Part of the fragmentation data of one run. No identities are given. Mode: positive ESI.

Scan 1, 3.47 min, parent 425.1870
mz,intensity
334.0199,100
254.0979,98
333.0147,97
378.1763,96
261.3292,93
407.3537,79
293.0308,78
343.7090,71
252.7982,71
150.0794,70

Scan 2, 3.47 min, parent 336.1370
mz,intensity
276.9648,100
235.9360,30
275.9594,30
217.8556,25
255.8325,21
255.0690,18
209.8790,18
217.8694,17
279.2016,17
254.0823,16

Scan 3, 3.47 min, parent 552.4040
mz,intensity
278.1684,100
455.0838,86
475.1313,71
427.0821,42
263.1504,38
472.7997,38
373.0644,34
87.0426,33
213.0705,33
145.1028,32

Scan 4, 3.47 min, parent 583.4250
mz,intensity
566.4341,100
113.0299,98
218.0989,96
346.0728,73
509.1034,70
195.1170,66
279.1738,64
455.6857,63
483.0923,61
309.1895,61

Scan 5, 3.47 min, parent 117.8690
mz,intensity
79.0437,100
103.0589,76
90.0382,74

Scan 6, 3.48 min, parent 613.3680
mz,intensity
355.0551,100
337.9751,92
485.4040,89
311.1721,88
482.9413,83
138.0299,80
548.0064,74
413.0027,70
489.9801,70
429.4696,67

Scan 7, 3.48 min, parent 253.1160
mz,intensity
212.1413,100
132.9078,80
194.9827,76
213.1438,58
207.0313,52
147.9911,47
199.1133,47
214.0598,45
193.0518,45
192.9724,45

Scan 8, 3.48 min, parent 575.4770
mz,intensity
575.4850,100
493.1071,74
492.2127,68
531.1307,54
561.3817,51
533.3702,51
445.0562,50
406.2008,46
459.4562,46
263.2710,45

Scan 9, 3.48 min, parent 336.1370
mz,intensity
276.9701,100
255.0644,42
235.9434,35
175.1465,30
297.1188,29
275.9633,28
235.9274,28
180.8601,27
251.0171,27
225.0374,24

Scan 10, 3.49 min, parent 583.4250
mz,intensity
306.1708,100
462.8872,81
553.8143,73
259.1538,65
458.3042,58
313.0219,56
355.4134,54
279.1731,54
295.1694,53
505.1495,52

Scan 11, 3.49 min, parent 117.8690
mz,intensity
58.0621,100
90.0371,40

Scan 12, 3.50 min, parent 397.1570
mz,intensity
289.7923,100
115.0389,81
211.8001,61
312.9715,60
167.1616,59
300.7991,56
172.8586,51
310.9648,51
281.8276,49
314.9625,49

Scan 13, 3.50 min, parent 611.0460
mz,intensity
333.2840,100
281.0515,98
355.0725,93
332.0338,67
525.2867,64
409.9773,62
459.9688,62
89.0613,61
448.2664,57
469.8514,57

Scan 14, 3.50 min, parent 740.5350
mz,intensity
599.5010,100
600.5054,48
698.1865,18
454.0933,14
601.5281,14
445.8044,10
340.9686,9
637.6480,8
559.5248,8
523.3202,8

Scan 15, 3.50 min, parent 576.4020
mz,intensity
245.2134,100
558.4042,97
448.1768,77
355.0907,47
400.9933,43
313.2674,38
514.3107,36
526.1051,36
306.8180,32
416.4377,32

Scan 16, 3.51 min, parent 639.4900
mz,intensity
639.4949,100
471.7646,12
467.7187,12
279.1895,11
441.2802,11
486.0020,11
469.7766,11
512.1443,11
89.0568,11
572.6120,11

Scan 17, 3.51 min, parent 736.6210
mz,intensity
544.8362,100
532.9368,82
474.3896,82
381.2188,81
478.0421,75
476.3045,74
652.7691,71
474.3592,65
581.7744,61
660.6453,61

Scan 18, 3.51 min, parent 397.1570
mz,intensity
337.1809,100
274.1778,82
273.7961,77
254.8761,73
307.8000,67
255.8648,61
146.9976,60
317.8235,57
315.7958,56
227.7880,53

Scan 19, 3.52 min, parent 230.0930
mz,intensity
160.9114,100
109.9470,97
189.9255,91
191.9885,58
161.0423,55
202.0186,55
141.9364,51
181.0560,50
180.9153,44
169.0155,44

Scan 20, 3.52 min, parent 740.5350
mz,intensity
599.4984,100
600.5042,18
601.5220,10
468.5026,10
128.1015,10
510.7341,9
569.1105,8
598.4888,7
587.3504,6
306.2864,6

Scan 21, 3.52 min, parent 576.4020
mz,intensity
265.2534,100
145.0683,94
561.3334,94
226.0905,90
576.3947,85
400.8510,85
175.0713,83
558.3760,83
505.4744,80
455.1651,78

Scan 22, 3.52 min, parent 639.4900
mz,intensity
639.4946,100
248.0912,18
400.6551,12
544.1665,11
417.8640,9
460.3506,9
541.2289,9
531.4435,9
550.1372,8
293.0738,7

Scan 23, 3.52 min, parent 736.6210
mz,intensity
736.6110,100
474.3764,11
498.2377,10
576.4056,9
245.0592,8
380.0561,6
481.0430,6
441.8632,5
492.1422,5
532.4785,5

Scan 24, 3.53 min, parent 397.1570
mz,intensity
289.7887,100
317.1839,85
317.7914,62
222.8060,51
299.8966,45
172.9917,44
109.0610,43
358.1430,43
163.0199,42
228.7904,40

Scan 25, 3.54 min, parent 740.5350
mz,intensity
599.4987,100
600.5148,24
601.5096,23
530.7701,14
601.5439,13
306.2830,10
599.4581,10
494.8424,9
480.7062,9
621.7975,8

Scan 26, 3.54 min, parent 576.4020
mz,intensity
543.3880,100
561.3992,56
431.6586,47
227.1396,45
558.4075,45
196.0883,44
488.8377,44
559.4188,43
212.0663,41
303.1285,40

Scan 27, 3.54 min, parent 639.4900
mz,intensity
639.4959,100
388.3190,17
522.7596,12
541.1987,10
418.0751,9
335.1642,9
498.2647,7
498.1563,7
345.1472,7
487.1909,7

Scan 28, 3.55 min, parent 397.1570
mz,intensity
289.7876,100
317.1075,75
397.1575,71
356.1440,56
172.8648,54
115.9606,50
277.0059,49
356.1586,45
356.1193,45
270.9305,45

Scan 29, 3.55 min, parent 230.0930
mz,intensity
150.9583,100
124.0804,98
188.0164,93
148.9078,82
189.9322,80
201.0612,72
189.1185,71
168.9849,69
181.0070,67
177.0366,61

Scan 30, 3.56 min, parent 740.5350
mz,intensity
599.5020,100
600.5115,17
601.5083,17
306.2870,6
600.4892,6
306.2724,6
676.3408,6
596.6553,5
504.0612,5
522.6719,5

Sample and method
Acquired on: Xevo TQ MS
Run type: blank
Data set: L psaliote H35 pure compared on three substrates
Repository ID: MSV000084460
